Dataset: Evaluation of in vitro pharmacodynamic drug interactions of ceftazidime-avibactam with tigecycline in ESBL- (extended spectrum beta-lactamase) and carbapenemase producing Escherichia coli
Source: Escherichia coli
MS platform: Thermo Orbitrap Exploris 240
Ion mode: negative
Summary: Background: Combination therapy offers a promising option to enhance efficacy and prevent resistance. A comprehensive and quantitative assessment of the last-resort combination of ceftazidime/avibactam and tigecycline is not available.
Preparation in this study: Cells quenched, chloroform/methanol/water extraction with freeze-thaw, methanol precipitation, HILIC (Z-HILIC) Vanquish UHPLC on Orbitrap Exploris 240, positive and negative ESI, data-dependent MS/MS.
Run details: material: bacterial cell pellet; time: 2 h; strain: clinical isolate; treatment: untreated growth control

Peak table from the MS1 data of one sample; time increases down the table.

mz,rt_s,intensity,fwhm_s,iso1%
82.030,85,3.6e5,3,-
263.129,85,2.9e5,4,19
144.057,85,2.8e5,11,-
95.025,85,2.5e5,4,-
149.047,85,2.5e5,9,-
150.067,85,2.4e5,4,-
134.073,85,2.2e5,4,-
143.036,85,1.6e5,10,-
148.063,85,1.2e5,10,-
96.009,85,1.0e5,19,-
64.007,85,1.0e5,10,-
242.221,85,7.0e4,19,-
172.063,85,1.2e6,4,-
157.052,85,1.2e6,4,-
159.068,85,9.7e5,4,-
122.036,85,5.2e5,3,-
184.063,85,4.7e5,4,-
175.063,85,4.4e5,9,-
210.079,85,3.5e5,6,-
190.074,85,3.0e5,11,-
173.047,85,2.7e5,4,-
158.047,85,2.7e5,4,-
170.047,85,2.5e5,6,-
187.074,85,2.5e5,13,-
250.085,85,2.2e5,5,-
201.090,85,2.2e5,6,-
162.068,85,2.2e5,4,-
255.100,85,1.8e5,14,-
169.124,85,1.8e5,4,-
89.015,85,1.7e5,7,-
164.047,85,1.6e5,4,-
200.058,85,1.5e5,8,-
191.094,85,1.5e5,18,-
146.047,85,1.0e5,10,-
166.062,85,9.5e4,7,-
164.083,85,9.1e4,11,-
176.094,85,8.9e4,16,-
185.047,85,8.6e4,14,-
230.068,85,8.2e4,9,-
744.554,86,1.6e5,13,48
160.052,86,1.5e5,15,-
249.090,86,1.5e5,10,-
257.116,86,1.3e5,10,-
231.100,86,1.1e5,9,-
125.900,86,8.6e4,6,-
179.058,86,7.1e4,8,-
116.929,86,1.9e6,14,-
241.145,86,2.8e5,13,-
197.155,86,1.2e5,8,-
307.159,86,9.9e4,6,-
309.153,86,8.2e4,9,-
221.155,87,2.1e6,4,15
291.200,87,7.3e5,12,22
329.153,87,6.0e5,4,15
587.359,87,6.0e5,3,39
220.146,87,5.1e5,4,-
201.113,87,3.7e5,3,-
467.141,87,3.4e5,4,-
356.172,87,2.5e5,4,-
205.160,87,2.4e5,26,-
431.211,87,2.3e5,6,-
375.179,87,2.0e5,4,-
499.237,87,1.5e5,6,-
73.295,87,1.1e5,3,-
389.164,87,9.8e4,4,-
659.448,87,9.1e4,6,-
129.019,87,8.9e4,26,-
257.212,87,8.3e4,7,-
279.111,88,2.2e5,10,-
276.100,88,2.0e5,9,-
233.155,88,1.8e5,4,-
136.991,88,1.7e5,21,-
253.121,88,1.7e5,10,-
254.116,88,1.6e5,11,-
181.052,88,1.3e5,13,-
307.143,88,1.3e5,9,-
281.127,88,1.1e5,8,-
391.154,88,1.1e5,3,-
270.111,88,9.8e4,11,-
170.073,88,9.4e4,7,-
268.132,88,8.9e4,11,-
213.078,88,7.8e4,6,-
268.095,88,7.8e4,11,-
320.138,88,7.3e4,5,-
313.079,88,6.8e4,3,-
277.184,88,6.7e5,10,19
191.108,88,3.4e5,3,-
271.228,88,3.2e5,9,-
117.929,88,2.3e5,21,-
156.002,88,1.4e5,21,-
182.989,88,9.8e4,22,-
136.863,88,8.0e4,5,-
367.359,88,7.3e4,8,-
369.302,88,7.1e4,12,-
203.940,88,6.9e4,18,-
309.171,89,1.2e6,6,16
673.463,89,3.2e5,19,-
199.134,89,2.6e5,6,-
162.079,89,2.2e5,19,-
281.176,89,1.5e5,5,-
241.121,89,1.3e5,14,-
187.082,89,1.3e5,18,-
266.151,89,1.2e5,20,-
699.478,89,1.2e5,11,-
211.095,89,1.0e5,3,-
674.971,89,9.2e4,14,-
757.558,89,8.5e4,18,-
133.052,90,1.4e6,2,-
124.052,90,9.4e5,6,-
311.187,90,7.1e5,4,21
122.036,90,6.8e5,6,-
72.993,90,2.2e5,13,-
121.029,90,1.6e5,6,-
293.189,90,1.5e5,6,-
713.996,90,1.2e5,14,-
74.025,90,1.1e5,15,-
313.239,90,1.1e5,8,-
335.153,90,1.1e5,4,-
115.040,90,8.2e4,7,-
249.113,90,2.0e6,6,15
99.020,90,9.2e5,3,-
90.010,90,7.8e5,3,-
108.020,90,7.5e5,4,-
67.030,90,6.8e5,6,-
69.010,90,6.4e5,6,-
243.197,90,4.6e5,4,-
66.018,90,3.4e5,6,-
97.041,90,3.2e5,7,-
79.030,90,2.9e5,7,-
138.067,90,2.7e5,4,-
115.015,90,2.0e5,4,-
137.036,90,2.0e5,7,-
345.101,90,1.1e5,4,-
85.004,90,9.4e4,10,-
341.270,90,9.4e4,8,-
295.137,90,8.9e4,4,-
270.208,91,3.0e5,4,-
101.061,91,1.8e6,22,-
699.980,91,1.4e5,19,-
298.130,91,1.3e5,9,-
203.094,91,1.3e5,10,-
96.970,91,1.2e5,19,-
341.196,91,1.1e5,20,-
787.549,92,9.4e5,5,42
236.097,92,7.0e5,4,-
252.100,92,6.2e5,7,-
239.105,92,4.5e5,9,-
173.083,92,4.4e5,7,-
212.094,92,4.2e5,4,-
227.105,92,3.8e5,4,-
183.068,92,3.4e5,11,-
266.116,92,3.3e5,13,-
185.083,92,3.1e5,6,-
182.047,92,2.7e5,10,-
277.145,92,2.6e5,6,-
189.078,92,2.6e5,7,-
251.105,92,2.5e5,3,-
239.129,92,2.5e5,6,-
85.949,92,2.2e5,4,-
141.092,92,2.2e5,6,-
278.116,92,2.1e5,7,-
224.094,92,2.0e5,3,-
204.089,92,1.9e5,6,-
249.153,92,1.9e5,4,-
228.089,92,1.7e5,3,-
295.155,92,1.6e5,7,-
771.517,92,1.5e5,4,-
135.020,92,1.3e5,5,-
191.058,92,1.2e5,6,-
135.031,92,1.2e5,4,-
201.078,92,1.1e5,17,-
189.090,92,1.0e5,15,-
158.073,92,9.8e4,6,-
309.122,92,9.5e4,5,-
269.116,92,8.1e4,16,-
296.127,92,7.8e4,5,-
86.061,92,7.3e4,2,-
241.181,92,7.2e4,8,-
115.077,93,1.8e6,3,-
186.079,93,1.4e6,7,-
172.063,93,1.3e6,6,-
213.090,93,1.3e6,4,-
171.068,93,1.2e6,7,13
157.052,93,1.1e6,6,9
198.079,93,8.4e5,6,-
225.090,93,8.2e5,7,-
184.063,93,6.3e5,4,-
237.090,93,5.1e5,4,-
264.101,93,4.4e5,4,-
211.074,93,4.4e5,7,-
205.073,93,4.4e5,6,-
174.079,93,4.0e5,6,-
158.047,93,3.7e5,6,-
196.063,93,3.6e5,5,-
199.074,93,3.4e5,2,-
83.170,93,3.3e5,4,-
223.074,93,3.2e5,4,-
188.094,93,3.1e5,7,-
187.063,93,3.0e5,4,-
214.074,93,2.8e5,4,-
177.078,93,2.7e5,7,-
305.127,93,2.7e5,3,-
202.074,93,2.7e5,7,-
238.085,93,2.6e5,4,-
169.052,93,2.5e5,11,-
216.089,93,2.5e5,7,-
279.160,93,2.4e5,4,-
155.037,93,2.4e5,2,-
291.111,93,2.4e5,11,-
341.180,93,2.4e5,4,-
188.058,93,2.3e5,11,-
156.057,93,2.3e5,3,-
240.101,93,2.2e5,4,-
82.835,93,2.0e5,3,-
161.047,93,2.0e5,6,-
160.063,93,1.9e5,6,-
243.100,93,1.8e5,14,-
229.181,93,1.8e5,8,-
226.085,93,1.8e5,11,-
230.105,93,1.6e5,11,-
164.047,93,1.6e5,6,-
159.031,93,1.6e5,6,-
229.084,93,1.6e5,11,-
208.063,93,1.4e5,4,-
337.206,93,1.3e5,19,-
215.105,93,1.3e5,15,-
228.101,93,1.2e5,10,-
121.041,93,1.2e5,19,-
146.036,93,9.3e4,4,-
263.105,93,9.2e4,12,-
232.084,93,8.9e4,9,-
86.000,93,8.9e4,12,-
244.084,93,8.8e4,9,-
174.042,93,7.6e4,8,-
92.025,93,1.8e6,6,-
705.471,93,1.7e6,4,36
131.036,93,1.6e6,2,-
91.030,93,1.5e6,2,-
707.487,93,1.5e6,4,37
66.010,93,1.4e6,3,-
133.052,93,1.3e6,2,-
255.124,93,1.2e6,5,17
83.058,93,1.2e6,3,-
109.041,93,1.2e6,4,-
130.041,93,1.1e6,2,-
717.471,93,1.1e6,4,43
731.487,93,1.1e6,4,48
118.041,93,1.0e6,2,-
120.057,93,9.8e5,2,-
132.057,93,8.8e5,4,-
68.014,93,7.9e5,6,-
121.052,93,7.5e5,6,-
147.068,93,7.4e5,2,-
79.944,93,6.0e5,4,-
107.038,93,5.4e5,2,-
134.036,93,4.9e5,2,-
116.026,93,4.5e5,2,-
105.046,93,4.4e5,2,-
136.052,93,4.1e5,2,-
81.501,93,3.9e5,4,-
82.030,93,3.7e5,7,-
117.021,93,3.3e5,2,-
148.052,93,3.2e5,2,-
110.036,93,3.2e5,7,-
95.025,93,3.1e5,7,-
96.057,93,2.5e5,5,-
144.057,93,2.5e5,3,-
123.057,93,2.3e5,7,-
93.010,93,2.3e5,7,-
98.025,93,2.0e5,13,-
81.046,93,1.9e5,4,-
80.055,93,1.9e5,3,-
119.036,93,1.8e5,5,-
142.041,93,1.4e5,4,-
81.613,93,1.3e5,2,-
148.063,93,1.2e5,5,-
281.143,93,1.1e5,6,-
119.025,93,1.1e5,4,-
201.000,94,1.4e6,2,-
691.455,94,1.3e6,4,60
845.657,94,5.8e5,3,-
846.661,94,5.4e5,2,-
679.455,94,4.1e5,3,35
687.980,94,3.9e5,19,-
665.440,94,3.7e5,2,-
215.165,94,3.0e5,8,-
327.164,94,2.7e5,2,-
659.465,94,2.5e5,2,-
235.098,94,1.7e5,4,-
349.133,94,1.4e5,3,-
269.140,95,2.0e6,2,15
61.018,95,1.9e6,5,-
76.500,95,5.8e5,2,-
232.978,95,5.3e5,2,-
645.450,95,4.0e5,2,-
285.134,95,3.9e5,2,-
273.135,95,3.3e5,4,-
763.513,95,3.0e5,2,59
295.183,95,2.4e5,2,-
735.482,95,2.4e5,4,-
327.181,95,1.9e5,3,-
183.139,95,1.8e5,4,-
87.009,95,1.8e5,6,-
239.970,95,1.4e5,5,-
114.936,95,2.2e6,2,-
147.947,95,2.1e6,2,-
187.134,95,2.1e6,2,-
181.018,95,2.0e6,2,-
700.491,95,1.8e6,2,44
483.273,95,1.8e6,2,-
674.476,95,1.7e6,2,51
163.077,95,1.7e6,2,-
371.117,95,1.7e6,2,-
85.030,95,1.7e6,2,-
459.206,95,1.6e6,2,-
686.475,95,1.6e6,2,46
676.492,95,1.5e6,2,44
169.087,95,1.3e6,2,-
101.025,95,1.3e6,5,-
481.258,95,1.2e6,2,24
227.129,95,1.2e6,2,-
266.074,95,1.1e6,2,24
116.935,95,1.1e6,2,-
228.161,95,1.0e6,2,-
149.945,95,1.0e6,2,-
183.103,95,1.0e6,2,-
351.185,95,9.6e5,2,-
200.093,95,9.5e5,2,-
634.445,95,9.3e5,2,44
216.994,95,8.5e5,2,-
207.012,95,8.3e5,3,-
251.059,95,7.9e5,3,-
78.057,95,7.6e5,2,-
185.119,95,7.2e5,6,-
103.957,95,7.2e5,2,-
167.038,95,7.1e5,2,-
79.615,95,6.9e5,2,-
201.150,95,6.5e5,3,-
756.554,95,6.3e5,2,-
125.899,95,6.1e5,3,-
199.098,95,5.9e5,2,-
194.974,95,5.9e5,2,-
91.055,95,5.9e5,2,-
159.103,95,5.7e5,4,-
229.145,95,5.6e5,3,-
205.087,95,5.4e5,2,-
227.093,95,5.3e5,2,-
187.098,95,5.3e5,3,-
206.960,95,5.1e5,2,-
257.140,95,5.0e5,3,-
495.273,95,4.8e5,2,-
156.103,95,4.8e5,2,-
213.113,95,4.4e5,3,-
211.098,95,4.3e5,2,-
179.038,95,4.1e5,4,-
155.072,95,3.9e5,2,-
241.031,95,3.8e5,2,-
435.252,95,3.8e5,2,-
238.878,95,3.7e5,2,-
201.113,95,3.6e5,3,-
127.897,95,3.6e5,3,-
217.145,95,3.5e5,2,-
127.077,95,3.4e5,3,-
648.460,95,3.4e5,2,-
379.216,95,3.4e5,2,-
105.955,95,3.2e5,2,-
267.091,95,3.2e5,2,-
215.129,95,3.1e5,2,-
259.109,95,3.1e5,2,-
76.611,95,2.9e5,2,-
203.940,95,2.9e5,4,-
197.082,95,2.8e5,3,-
196.972,95,2.7e5,4,-
143.072,95,2.7e5,6,-
213.150,95,2.6e5,5,-
391.180,95,2.5e5,2,-
245.140,95,2.5e5,2,-
327.112,95,2.4e5,2,-
241.108,95,2.4e5,2,-
202.029,95,2.4e5,2,-
243.124,95,2.3e5,3,-
215.093,95,2.3e5,2,-
632.429,95,2.3e5,2,-
704.487,95,2.3e5,2,-
225.113,95,2.1e5,2,-
243.160,95,2.0e5,2,-
259.155,95,1.9e5,5,-
772.516,95,1.8e5,6,-
283.155,95,1.8e5,3,-
229.108,95,1.7e5,2,-
325.166,95,1.7e5,4,-
259.119,95,1.6e5,2,-
285.207,95,1.5e5,7,-
261.134,95,1.3e5,3,-
193.087,95,1.1e5,7,-
478.294,96,2.0e6,3,-
314.729,96,1.9e6,2,-
450.263,96,1.6e6,4,26
225.796,96,1.4e6,2,-
310.733,96,1.4e6,2,-
